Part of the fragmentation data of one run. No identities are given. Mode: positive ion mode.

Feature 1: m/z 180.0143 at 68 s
159.8375 (int. 100)
163.0224 (int. 66)
148.9908 (int. 38)
147.9634 (int. 37)
103.0221 (int. 27)
137.8941 (int. 26)
170.8968 (int. 25)
153.0705 (int. 25)

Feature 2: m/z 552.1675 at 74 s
386.9943 (int. 100)
386.0062 (int. 74)
387.9988 (int. 24)
385.0719 (int. 4)
357.9850 (int. 3)
405.1948 (int. 2)
404.7528 (int. 2)
445.6964 (int. 2)
389.0245 (int. 2)
445.3841 (int. 1)
343.9644 (int. 1)
490.9289 (int. 1)
422.0378 (int. 1)
360.0157 (int. 1)

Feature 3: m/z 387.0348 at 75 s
238.9435 (int. 100)
357.9893 (int. 57)
343.9910 (int. 53)
280.9488 (int. 41)
367.9849 (int. 33)
239.9074 (int. 27)
368.9742 (int. 22)
222.0245 (int. 17)
345.0377 (int. 17)
359.0411 (int. 14)
339.9600 (int. 13)
329.9905 (int. 11)
281.9527 (int. 10)
241.1142 (int. 8)

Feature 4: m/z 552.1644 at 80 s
387.0096 (int. 100)
385.9984 (int. 70)
388.0121 (int. 20)
389.0086 (int. 5)
385.0306 (int. 4)
446.8548 (int. 3)
358.0368 (int. 2)
384.0077 (int. 2)
368.9086 (int. 2)
404.8969 (int. 2)
445.8650 (int. 2)
407.4809 (int. 1)
445.2747 (int. 1)
406.2036 (int. 1)

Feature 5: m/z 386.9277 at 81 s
238.9740 (int. 100)
358.0208 (int. 71)
369.0088 (int. 49)
343.9997 (int. 46)
368.0120 (int. 36)
280.9114 (int. 36)
239.9309 (int. 32)
340.0032 (int. 22)
359.0660 (int. 19)
222.0067 (int. 19)
344.9547 (int. 12)
236.9450 (int. 11)
212.0186 (int. 10)
262.9275 (int. 10)

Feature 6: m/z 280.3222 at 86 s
180.0181 (int. 100)
182.0404 (int. 11)
153.0612 (int. 10)
147.9956 (int. 6)
262.0660 (int. 5)
248.1061 (int. 4)
120.0097 (int. 4)
249.0933 (int. 4)
252.1410 (int. 3)
153.9860 (int. 3)
230.0586 (int. 3)
180.9913 (int. 2)
263.0174 (int. 2)
207.0578 (int. 2)

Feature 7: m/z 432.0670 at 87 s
385.9755 (int. 100)
266.9435 (int. 88)
413.0067 (int. 50)
387.0139 (int. 32)
414.0109 (int. 19)
267.9312 (int. 10)
310.0973 (int. 10)
383.9801 (int. 8)
238.9263 (int. 7)
385.0068 (int. 7)
370.0550 (int. 7)
415.0456 (int. 7)
411.9029 (int. 6)
388.0204 (int. 6)

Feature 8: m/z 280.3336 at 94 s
180.0259 (int. 100)
182.0314 (int. 16)
153.0367 (int. 9)
262.1653 (int. 8)
265.9406 (int. 6)
261.1053 (int. 5)
230.1301 (int. 5)
148.0545 (int. 5)
252.0888 (int. 4)
154.0408 (int. 4)
178.0502 (int. 4)
260.0164 (int. 4)
248.0708 (int. 4)
120.0584 (int. 3)

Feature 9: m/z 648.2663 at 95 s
391.9514 (int. 100)
334.9894 (int. 29)
392.9356 (int. 28)
364.9817 (int. 21)
362.9431 (int. 11)
361.9530 (int. 9)
393.8996 (int. 8)
611.9108 (int. 7)
334.0118 (int. 6)
601.9873 (int. 6)
519.0404 (int. 6)
389.9730 (int. 5)
482.0643 (int. 5)
489.0786 (int. 5)

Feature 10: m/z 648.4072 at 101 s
391.9588 (int. 100)
392.9091 (int. 27)
334.9664 (int. 24)
364.9658 (int. 18)
311.9311 (int. 11)
362.9432 (int. 9)
361.9470 (int. 9)
518.9798 (int. 8)
519.9857 (int. 8)
333.9748 (int. 7)
332.9819 (int. 6)
521.0529 (int. 6)
389.9627 (int. 5)
360.9084 (int. 5)

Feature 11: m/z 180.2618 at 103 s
152.9903 (int. 100)
159.8643 (int. 53)
119.9911 (int. 41)
160.9848 (int. 35)
133.0147 (int. 31)
137.0085 (int. 28)
162.9486 (int. 27)
147.0846 (int. 26)
166.9594 (int. 23)

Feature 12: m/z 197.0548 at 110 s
176.9730 (int. 100)
167.0945 (int. 79)
153.0616 (int. 71)
178.1124 (int. 54)
179.0599 (int. 41)
169.0936 (int. 31)
124.9999 (int. 25)
156.9597 (int. 20)
181.9280 (int. 20)
138.0528 (int. 18)
136.0203 (int. 13)

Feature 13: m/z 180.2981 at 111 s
119.9812 (int. 100)
153.0218 (int. 73)
159.9680 (int. 65)
148.9123 (int. 30)
168.9594 (int. 28)
166.0278 (int. 20)
161.8348 (int. 18)

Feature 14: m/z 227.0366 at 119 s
183.0408 (int. 100)
207.0483 (int. 25)
209.1138 (int. 19)
208.0547 (int. 9)
165.0467 (int. 9)
189.9594 (int. 6)
151.0206 (int. 5)
166.9727 (int. 5)
183.9803 (int. 5)
177.0381 (int. 5)
178.9838 (int. 4)
137.0220 (int. 4)
100.0723 (int. 4)
225.0216 (int. 3)

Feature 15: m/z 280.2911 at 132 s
180.0348 (int. 100)
182.0167 (int. 10)
153.0487 (int. 10)
262.0468 (int. 5)
148.0025 (int. 4)
263.1699 (int. 4)
252.0947 (int. 3)
230.0844 (int. 3)
248.9702 (int. 3)
181.0494 (int. 3)
120.0213 (int. 2)
232.0574 (int. 2)
150.0057 (int. 2)
248.1717 (int. 2)

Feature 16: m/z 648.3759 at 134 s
391.9557 (int. 100)
392.9603 (int. 30)
335.0086 (int. 25)
364.9270 (int. 20)
361.9582 (int. 15)
520.0127 (int. 11)
321.9577 (int. 11)
333.9382 (int. 11)
390.9980 (int. 9)
521.0800 (int. 7)
311.9274 (int. 7)
362.9186 (int. 6)
280.9076 (int. 6)
310.8979 (int. 6)

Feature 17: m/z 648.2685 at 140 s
391.9559 (int. 100)
392.9308 (int. 27)
334.9514 (int. 19)
364.9500 (int. 16)
361.9773 (int. 11)
333.9341 (int. 10)
520.9388 (int. 8)
362.9682 (int. 8)
628.9586 (int. 7)
520.0402 (int. 7)
311.9205 (int. 6)
519.7095 (int. 6)
361.0125 (int. 5)
335.9188 (int. 5)

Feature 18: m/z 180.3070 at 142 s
153.0243 (int. 100)
159.9488 (int. 39)
148.0070 (int. 36)
158.9457 (int. 33)
120.0850 (int. 24)
153.1409 (int. 23)
148.9594 (int. 21)
151.0477 (int. 21)
163.8901 (int. 17)
160.8900 (int. 16)
119.9203 (int. 16)
164.1635 (int. 15)
121.1464 (int. 14)
164.9904 (int. 13)

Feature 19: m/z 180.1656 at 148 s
160.0562 (int. 100)
161.0206 (int. 15)
152.9669 (int. 13)
158.9626 (int. 6)
120.0081 (int. 6)
163.0843 (int. 4)
132.0477 (int. 2)
162.1149 (int. 2)
131.0835 (int. 2)

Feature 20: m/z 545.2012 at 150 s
416.9503 (int. 100)
417.9599 (int. 31)
527.0063 (int. 23)
525.9857 (int. 21)
528.0774 (int. 20)
320.0991 (int. 14)
419.0214 (int. 13)
484.0427 (int. 9)
526.2360 (int. 9)
501.5293 (int. 9)
390.0180 (int. 7)
321.0413 (int. 6)
508.9680 (int. 6)
525.2043 (int. 5)

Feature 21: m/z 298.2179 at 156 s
280.0536 (int. 100)
180.0540 (int. 66)
279.0540 (int. 10)
164.0796 (int. 9)
252.0868 (int. 4)
153.0395 (int. 4)
182.0717 (int. 3)
281.1181 (int. 3)
278.0284 (int. 3)
147.9947 (int. 3)
165.0990 (int. 2)
181.0237 (int. 2)
123.1045 (int. 1)
233.0312 (int. 1)

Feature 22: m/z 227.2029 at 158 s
183.0328 (int. 100)
209.0823 (int. 57)
207.0727 (int. 53)
149.0949 (int. 15)
166.9974 (int. 11)
165.1076 (int. 10)
192.9700 (int. 8)
153.1695 (int. 8)
179.0556 (int. 7)
181.0804 (int. 7)
221.8968 (int. 7)
147.1192 (int. 7)
191.0595 (int. 7)
207.8749 (int. 5)

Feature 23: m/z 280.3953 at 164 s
180.0367 (int. 100)
182.0393 (int. 13)
153.0422 (int. 10)
262.0543 (int. 7)
120.0330 (int. 6)
148.0075 (int. 5)
252.1427 (int. 5)
150.0568 (int. 4)
263.0934 (int. 4)
180.9694 (int. 4)
248.0983 (int. 3)
261.1165 (int. 3)
230.1071 (int. 3)
206.9713 (int. 2)

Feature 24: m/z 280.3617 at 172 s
180.0145 (int. 100)
182.0648 (int. 12)
153.0155 (int. 11)
148.0422 (int. 6)
248.0896 (int. 5)
261.1132 (int. 4)
252.1326 (int. 4)
153.9925 (int. 4)
262.0891 (int. 3)
120.0007 (int. 3)
149.0373 (int. 2)
219.0039 (int. 2)
263.0870 (int. 2)
179.0350 (int. 2)

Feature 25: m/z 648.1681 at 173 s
391.9407 (int. 100)
392.9279 (int. 26)
364.9634 (int. 16)
335.0068 (int. 13)
362.9378 (int. 9)
389.9438 (int. 9)
628.2628 (int. 8)
361.9177 (int. 8)
521.0634 (int. 8)
611.2417 (int. 6)
629.9843 (int. 6)
601.0447 (int. 5)
584.0872 (int. 5)
319.9668 (int. 5)

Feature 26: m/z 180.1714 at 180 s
160.0460 (int. 100)
137.1110 (int. 30)
158.8243 (int. 30)
161.0448 (int. 26)
120.0972 (int. 24)
177.9915 (int. 20)
152.9764 (int. 15)
165.0215 (int. 14)
135.0388 (int. 12)
144.0531 (int. 11)
108.9803 (int. 11)
155.9276 (int. 11)
154.0530 (int. 10)
150.0532 (int. 10)

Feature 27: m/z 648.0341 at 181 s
391.9664 (int. 100)
392.9237 (int. 18)
365.0199 (int. 16)
334.9477 (int. 14)
629.1389 (int. 12)
628.0878 (int. 11)
333.8900 (int. 10)
617.0619 (int. 10)
536.1030 (int. 10)
583.0617 (int. 9)
584.1089 (int. 9)
390.0197 (int. 7)
519.0829 (int. 7)
630.0564 (int. 7)

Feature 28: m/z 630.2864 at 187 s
534.0522 (int. 100)
439.9634 (int. 59)
368.8958 (int. 58)
471.0002 (int. 55)
566.0936 (int. 44)
558.2311 (int. 44)
438.9980 (int. 44)
440.9319 (int. 40)
369.9879 (int. 39)
568.0726 (int. 36)
470.0083 (int. 34)
319.9412 (int. 32)
584.1718 (int. 31)
536.0118 (int. 30)

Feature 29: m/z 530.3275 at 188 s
482.0829 (int. 100)
483.1015 (int. 30)
319.9945 (int. 13)
499.0478 (int. 12)
500.0709 (int. 11)
484.0247 (int. 7)
512.0505 (int. 7)
481.0823 (int. 7)
494.1630 (int. 4)
410.0329 (int. 4)
511.1005 (int. 4)
501.0532 (int. 4)
513.0426 (int. 3)
499.2080 (int. 2)

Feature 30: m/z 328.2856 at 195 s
309.9822 (int. 100)
282.0158 (int. 67)
297.9526 (int. 49)
308.1711 (int. 44)
311.0792 (int. 39)
282.9502 (int. 29)
280.0187 (int. 27)
300.3353 (int. 21)
304.8752 (int. 21)
309.0240 (int. 21)
253.9369 (int. 19)
264.0202 (int. 19)
283.2353 (int. 19)
310.3379 (int. 18)

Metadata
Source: Fungi
Mass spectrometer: amaZon X
Preparation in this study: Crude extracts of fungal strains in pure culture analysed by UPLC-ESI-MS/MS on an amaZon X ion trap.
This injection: setting: root endosphere isolate; method: UPLC-ESI-MS/MS, amaZon X; material: crude extract of pure fungal culture
Dataset: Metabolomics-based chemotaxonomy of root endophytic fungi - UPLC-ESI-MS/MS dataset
